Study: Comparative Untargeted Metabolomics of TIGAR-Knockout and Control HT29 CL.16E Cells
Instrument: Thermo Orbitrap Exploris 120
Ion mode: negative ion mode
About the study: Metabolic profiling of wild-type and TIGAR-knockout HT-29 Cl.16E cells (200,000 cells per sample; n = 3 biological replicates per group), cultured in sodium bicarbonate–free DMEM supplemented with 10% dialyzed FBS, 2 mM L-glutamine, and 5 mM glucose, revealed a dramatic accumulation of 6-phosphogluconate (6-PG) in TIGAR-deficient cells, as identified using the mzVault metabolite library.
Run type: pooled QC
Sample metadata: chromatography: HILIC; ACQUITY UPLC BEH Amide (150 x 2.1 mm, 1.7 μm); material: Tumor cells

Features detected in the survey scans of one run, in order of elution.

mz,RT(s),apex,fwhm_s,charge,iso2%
1012.2996,366,7.4e5,4,1,-
408.1303,366,6.3e5,4,-,-
827.2444,366,4.8e5,5,-,-
721.1415,366,4.1e5,4,-,-
95.9619,367,1.6e6,2,-,-
427.1249,367,1.2e6,5,1,-
278.0467,367,1.1e6,6,-,-
644.1787,367,8.1e5,5,1,-
123.9931,367,7.7e5,6,-,-
302.0831,367,7.0e5,6,-,-
98.9739,367,6.3e5,6,-,-
167.0352,367,5.1e5,6,-,-
387.1172,367,2.2e6,5,1,-
120.0316,367,1.5e6,1,-,-
93.0206,367,7.9e5,2,-,-
744.1446,368,4.7e5,6,-,-
96.9662,369,4.7e5,3,-,-
115.0037,369,4.6e5,5,-,-
561.0786,369,4.3e5,6,-,-
93.0207,369,6.7e5,2,-,-
306.0764,369,6.2e5,4,-,-
618.0967,369,5.7e5,2,1,-
88.0404,370,9.9e5,16,-,-
321.0875,370,4.5e5,6,-,-
95.9801,371,9.7e5,3,-,-
116.9285,371,5.0e5,3,-,-
354.0606,371,4.6e5,3,-,-
96.9601,372,1.0e6,2,-,-
246.9695,372,7.1e5,4,2,-
111.0200,372,2.8e6,1,1,-
136.9646,372,1.5e6,3,-,-
678.0122,372,6.7e5,3,1,15
414.9796,372,5.8e5,3,-,-
871.0634,372,4.3e5,2,1,-
410.9136,373,2.1e6,3,1,12
666.0275,373,1.4e6,3,1,-
516.4444,373,8.7e5,3,2,-
499.9383,373,6.0e5,2,2,-
442.9746,373,5.9e5,3,-,-
488.9533,373,4.1e5,2,2,-
402.9945,373,3.3e6,4,1,-
602.9076,373,2.8e6,3,1,15
273.4646,373,1.5e6,3,2,-
252.9601,373,1.2e6,3,-,-
505.4317,373,1.2e6,3,1,-
300.9502,373,1.1e6,5,2,-
526.9126,373,9.7e5,4,1,20
521.9829,373,7.3e5,5,-,-
505.4587,373,6.5e5,3,1,-
785.9735,373,6.4e5,3,1,-
553.9189,373,6.3e5,2,2,-
596.4643,373,5.0e5,2,2,-
535.8838,373,3.9e5,3,-,-
522.9412,373,3.1e6,4,1,14
493.9459,373,2.4e6,3,2,-
547.9368,373,1.8e6,3,1,-
550.9362,373,7.2e5,4,1,-
542.9282,374,1.9e6,3,1,-
120.0316,374,1.2e6,2,-,-
93.0207,374,7.7e5,4,-,-
515.4367,374,5.3e5,4,2,-
380.9159,374,4.0e5,3,-,-
502.9887,374,1.9e6,5,1,-
444.9917,374,3.9e5,5,-,-
524.9590,374,1.4e6,5,-,-
520.9992,374,1.2e6,4,1,-
542.9684,375,2.4e6,5,1,18
525.9411,375,2.1e6,5,1,-
503.9729,375,1.8e6,5,1,-
256.9025,375,6.2e5,3,-,-
609.0816,375,1.1e6,26,1,-
443.1403,375,1.1e6,5,1,-
585.9745,375,5.0e5,4,-,-
116.9285,376,9.5e5,4,-,-
425.1298,376,5.1e5,5,-,-
642.1649,376,4.1e5,6,1,-
154.9751,377,1.9e6,38,-,-
372.9597,378,5.8e5,6,-,-
394.9296,378,5.6e5,6,-,-
178.8843,378,8.0e5,21,-,-
334.8798,378,4.3e5,10,-,-
541.9370,378,4.2e5,4,-,-
176.9360,379,1.6e6,20,-,-
306.0396,379,1.1e6,36,-,-
120.0316,379,1.2e6,4,-,-
254.9133,380,3.1e6,16,-,-
135.9451,380,3.0e6,6,-,-
196.8949,380,2.3e6,25,-,-
296.8695,380,2.1e6,16,-,-
93.0207,380,6.4e5,4,-,-
314.8797,380,2.6e6,17,1,7
96.9601,380,2.3e6,13,-,-
274.8723,380,2.0e6,24,-,-
352.8486,380,5.4e5,23,-,-
434.8129,380,4.3e5,13,-,-
374.8458,380,1.6e6,15,-,-
174.9374,380,5.8e5,13,-,-
298.9129,381,1.9e6,5,-,-
519.9413,381,1.6e6,4,1,15
501.9307,381,1.4e6,4,1,-
296.8820,381,8.4e5,7,1,16
479.9614,381,1.4e6,4,-,-
480.9454,381,1.2e6,4,1,-
502.9134,381,1.0e6,4,1,-
320.8824,381,9.8e5,7,-,-
497.9720,381,6.4e5,4,-,-
158.9255,381,4.0e5,9,-,-
481.9771,383,2.5e6,4,1,-
503.9468,383,1.7e6,4,1,-
251.4697,383,1.6e6,4,2,-
300.4581,383,4.6e5,4,-,-
110.0360,383,4.1e5,4,-,-
120.0316,383,9.8e5,1,-,-
93.0207,383,6.3e5,1,-,-
272.9727,383,5.8e5,3,2,-
116.9285,384,1.3e6,8,-,-
95.9802,384,1.2e6,14,-,-
336.8771,384,5.7e5,6,1,26
96.9601,385,1.7e6,1,-,-
120.0316,385,9.8e5,2,-,-
93.0206,385,6.1e5,2,-,-
214.9419,386,1.6e6,32,-,-
232.9525,387,1.1e6,29,-,-
350.8920,387,4.8e5,6,-,-
96.9776,388,7.6e5,36,-,-
116.9286,388,1.6e6,9,-,-
216.9575,388,5.3e5,34,-,-
310.9299,388,9.2e5,36,-,-
339.1993,390,1.1e6,50,1,-
120.0316,390,1.1e6,2,-,-
93.0207,390,6.1e5,2,-,-
325.1844,390,9.3e5,49,-,-
166.9751,390,5.4e5,37,-,-
156.9363,390,4.3e5,35,-,-
137.9406,391,1.5e6,43,1,-
138.9802,391,4.8e5,35,-,-
78.9668,391,4.2e5,4,-,-
89.0244,392,6.7e5,10,-,-
266.0558,393,6.8e5,6,-,-
336.9274,394,5.8e5,33,-,-
95.9802,395,1.3e6,19,-,-
120.0316,395,1.2e6,1,-,-
93.0207,395,6.0e5,1,-,-
295.8799,396,6.4e5,31,-,-
338.9882,397,5.4e5,46,-,-
330.9017,397,1.4e6,34,1,-
114.9582,397,5.9e5,12,-,-
175.9465,397,5.2e5,39,-,-
176.8952,398,8.4e5,46,-,-
96.9601,398,8.3e5,12,-,-
235.9132,399,1.7e6,37,-,-
120.0316,399,1.0e6,1,-,-
198.9833,400,5.4e5,43,-,-
93.0207,401,5.6e5,2,-,-
120.0316,401,1.0e6,1,-,-
311.1688,402,4.2e5,37,-,-
89.0244,403,6.5e5,12,-,-
120.0316,403,1.1e6,1,-,-
93.0207,403,6.4e5,1,-,-
706.2414,403,4.8e5,5,-,-
605.1936,404,1.1e6,5,1,10
192.9114,404,8.3e5,41,-,-
294.9349,404,5.3e5,39,-,-
196.9035,405,7.2e5,46,-,-
236.9527,405,5.1e5,44,-,-
313.8906,405,9.1e5,35,-,-
408.8784,405,4.9e5,31,-,-
120.0316,406,1.0e6,2,-,-
93.0207,406,6.1e5,2,-,-
95.9801,406,1.4e6,3,-,-
88.9880,407,5.4e5,38,-,-
253.9237,407,4.6e5,35,-,-
195.9058,407,2.2e6,47,-,-
304.0610,407,2.2e6,42,-,-
93.0206,407,5.0e5,1,-,-
372.8572,408,1.6e6,35,-,-
165.0193,409,4.6e5,52,-,-
96.9776,409,8.4e5,9,-,-
258.9501,409,1.4e6,39,-,-
120.0316,410,1.1e6,1,-,-
236.9106,410,1.0e6,36,-,-
93.0207,410,6.4e5,1,-,-
314.8892,410,4.4e5,24,-,-
390.8678,411,1.0e6,33,-,-
136.9646,411,7.2e5,2,-,-
114.9582,411,6.1e5,12,-,-
93.0207,413,4.6e5,1,-,-
116.9286,413,2.3e6,30,-,-
95.9801,413,1.3e6,3,-,-
96.9776,414,8.2e5,4,-,-
78.9668,414,4.5e5,13,-,-
299.0188,414,6.4e5,5,-,-
153.0670,414,1.4e6,4,1,-
120.0316,415,1.1e6,1,1,-
93.0207,415,5.5e5,1,-,-
120.0315,416,1.0e6,1,-,-
93.0207,416,5.5e5,1,-,-
306.0765,417,7.4e5,26,-,-
77.9696,418,7.1e5,58,-,-
292.8915,418,1.3e6,23,-,-
95.9802,419,1.4e6,16,-,-
96.9776,419,8.7e5,4,-,-
208.9346,420,5.2e5,12,-,-
136.9646,420,4.0e5,6,-,-
120.0316,421,1.0e6,1,-,-
93.0207,421,5.5e5,1,-,-
111.0088,422,3.1e6,8,-,-
112.9611,422,1.9e6,40,-,-
114.9582,422,6.5e5,24,-,-
146.0459,422,4.9e5,7,-,-
273.8830,422,5.2e5,45,-,-
233.9242,422,4.2e5,13,-,-
232.9247,423,2.8e6,16,-,-
89.0244,423,6.1e5,14,-,-
370.8681,423,3.9e5,16,-,-
96.9776,423,8.3e5,5,-,-
272.8833,424,2.2e6,49,-,-
116.9286,424,2.1e6,3,-,-
156.9441,424,5.8e5,14,-,-
174.9543,424,5.4e5,14,-,-
173.9575,424,7.0e5,15,-,-
78.9668,424,3.9e5,2,-,-
155.9470,425,8.9e5,14,-,-
256.9611,425,6.0e5,16,-,-
166.9838,425,5.8e5,15,-,-
120.0166,425,5.0e5,97,1,-
196.9943,425,3.3e6,12,1,9
178.9837,425,1.0e6,11,-,-
398.1231,425,5.2e5,2,1,-
221.0307,425,1.5e6,3,-,-
72.9697,426,1.2e6,2,-,-
120.0316,427,1.0e6,1,-,-
93.0207,427,5.4e5,1,-,-
89.0428,427,5.9e5,2,-,-
134.0472,428,9.3e5,33,-,-
134.9255,428,5.3e5,25,-,-
72.9697,428,2.8e6,2,-,-
120.0316,429,1.1e6,1,-,-
93.0207,429,5.0e5,1,-,-
78.9590,431,1.6e6,2,-,-
272.8378,432,1.2e6,12,-,-
120.0316,432,1.2e6,1,-,-
93.0206,432,7.3e5,1,-,-
466.7156,432,4.2e5,7,-,-
328.8037,432,6.8e5,12,-,-
210.8818,432,6.5e5,9,-,-
576.6843,433,4.8e5,8,-,-
676.6402,433,4.0e5,7,-,-
614.6399,433,1.2e6,7,-,-
546.6728,433,6.8e5,8,-,-
434.7355,433,6.5e5,8,-,-
326.8152,433,6.4e5,11,-,-
548.6657,433,5.2e5,9,-,-
508.7169,433,4.0e5,8,-,-
376.7882,433,4.0e5,8,-,-
410.7485,433,3.9e5,6,-,-
476.7275,434,1.0e6,8,-,-
294.8850,434,6.3e5,11,-,-
394.7817,434,4.4e5,8,-,-
236.8453,434,4.1e5,10,-,-
78.9590,434,1.5e6,5,-,-
156.9137,434,1.4e6,10,-,-
392.7836,434,1.2e6,8,-,-
240.8573,434,9.8e5,9,-,-
97.9838,434,8.0e5,12,-,-
238.8649,434,7.0e5,6,-,-
296.8233,434,6.0e5,9,-,-
752.5519,434,5.3e5,6,-,-
203.0813,434,4.4e5,10,-,-
888.4660,434,3.9e5,6,-,-
172.9260,434,2.0e6,8,-,-
570.6501,434,1.2e6,6,-,-
93.0205,434,7.5e5,2,-,-
712.5972,434,6.8e5,6,-,-
177.9314,434,6.6e5,10,-,-
310.8383,434,4.2e5,9,-,-
190.8920,434,4.1e5,13,-,-
317.8229,435,2.9e6,8,1,28
373.7888,435,2.4e6,8,-,-
455.7347,435,2.2e6,8,1,-
336.8176,435,2.0e6,9,-,-
254.8717,435,1.8e6,9,-,-
511.7011,435,9.5e5,6,-,-
593.6467,435,7.5e5,7,-,-
375.7890,435,7.4e5,6,-,-
97.9650,435,4.7e5,9,-,-
555.6916,435,4.6e5,7,-,-
513.6989,435,4.3e5,7,-,-
139.9756,435,1.2e6,11,-,-
120.0316,435,1.2e6,2,1,-
150.9471,435,6.4e5,10,-,-
338.8146,435,5.9e5,8,-,-
432.7375,435,3.4e6,8,1,-
514.6833,435,3.0e6,8,-,-
160.9494,435,2.5e6,11,-,-
568.6519,435,2.1e6,7,1,-
612.6413,435,1.8e6,7,-,-
650.5967,435,1.6e6,7,1,71
270.8487,435,1.1e6,12,-,-
674.6419,435,6.2e5,6,-,-
464.7270,435,5.8e5,9,-,-
790.5069,435,5.0e5,6,-,-
714.5959,435,4.9e5,7,-,-
458.7344,435,4.8e5,9,-,-
153.0670,435,4.7e5,6,-,-
474.7294,436,2.1e6,8,-,-
198.9052,436,1.6e6,10,-,-
574.6857,436,9.9e5,6,-,-
457.7329,436,9.4e5,8,-,-
378.7691,436,7.7e5,8,-,-
436.7734,436,7.2e5,9,-,-
788.5077,436,5.6e5,7,-,-
706.5639,436,4.2e5,6,-,-
320.8226,436,8.6e5,8,-,-
516.6810,436,7.5e5,8,-,-
408.7604,436,6.8e5,11,-,-
750.5527,436,6.1e5,7,1,-
74.9678,436,5.0e5,11,-,-
188.9028,436,4.2e5,10,-,-
93.0207,436,6.6e5,1,-,-
496.7113,436,5.3e5,12,-,-
95.9802,438,1.1e6,9,-,-
120.0316,439,1.0e6,3,-,-
93.0207,439,5.5e5,3,-,-
72.9698,439,3.1e6,2,-,-
78.9590,440,1.6e6,3,-,-
178.9837,441,5.4e5,10,-,-
196.9943,442,1.4e6,9,-,-
221.0307,443,8.6e5,7,-,-
154.0622,443,2.1e6,12,-,-
78.9590,444,1.8e6,11,-,-
120.0316,444,8.8e5,3,-,-
134.0472,444,6.2e5,11,-,-
93.0207,445,5.7e5,3,-,-
112.0516,446,1.4e6,35,-,-
95.9805,446,1.0e6,1,-,-
72.9697,447,2.4e6,4,-,-
95.9802,447,1.1e6,3,-,-
120.0316,447,1.0e6,1,-,-
93.0206,447,4.8e5,1,-,-
496.7113,448,6.9e5,4,-,-
164.9550,448,2.8e6,306,-,-
414.7654,448,1.1e6,4,-,-
416.7635,448,4.1e5,4,-,-
358.7988,449,2.3e6,4,-,-
360.7967,449,7.2e5,4,-,-
301.8490,449,4.3e5,5,-,-
480.7373,449,9.3e5,4,-,-
278.8517,449,8.2e5,4,-,-
114.9582,449,6.2e5,27,-,-
194.9080,449,5.6e5,5,-,-
400.7896,449,4.8e5,4,-,-
95.9802,450,1.0e6,3,-,-
122.9675,450,2.8e6,3,-,-
398.7915,450,1.7e6,4,-,-
120.0316,450,1.2e6,2,-,-
93.0207,450,7.0e5,2,-,-
520.7301,450,6.1e5,4,-,-
464.7634,450,1.6e6,4,-,-
586.7017,450,4.9e5,4,-,-
466.7613,450,4.7e5,4,-,-
382.8174,451,2.9e6,6,1,-
504.7558,451,1.0e6,4,-,-
285.8750,451,1.1e6,5,-,-
325.8676,451,8.5e5,6,-,-
407.8128,451,5.7e5,5,-,-
610.7203,451,5.5e5,5,-,-
447.8054,451,5.1e5,5,-,-
140.9397,451,4.9e5,8,-,-
513.7777,451,3.9e5,4,-,-
448.7894,452,2.7e6,5,1,21
100.9856,452,1.5e6,3,-,-
570.7279,452,8.8e5,5,-,-
384.8155,452,5.9e5,5,-,-
488.7820,452,1.9e6,6,1,28
328.8492,452,9.5e5,6,-,-
676.6919,452,6.1e5,5,-,-
440.8025,452,4.8e5,5,-,-
554.7539,453,1.7e6,5,-,-
272.9008,453,6.9e5,8,-,-
782.6564,453,5.7e5,5,-,-
344.8615,453,5.1e5,6,-,-
156.9519,453,2.1e6,6,-,-
120.0316,453,1.1e6,2,-,-
556.7512,453,4.5e5,4,-,-
182.9315,453,4.1e5,9,-,-
660.7183,453,1.3e6,4,1,18
594.7465,453,1.2e6,5,-,-
368.8414,453,8.1e5,7,-,-
497.8033,453,7.8e5,6,-,-
371.8459,453,6.9e5,5,-,-
222.9237,453,5.5e5,7,-,-
619.7445,453,5.3e5,5,1,-
425.8278,453,4.7e5,5,-,-
391.8394,454,1.3e6,6,-,-
431.8313,454,8.5e5,7,-,-
652.7315,454,6.0e5,4,1,-
888.6205,454,5.1e5,4,-,-
705.7130,454,4.5e5,4,1,-
206.9114,454,1.2e6,8,-,-
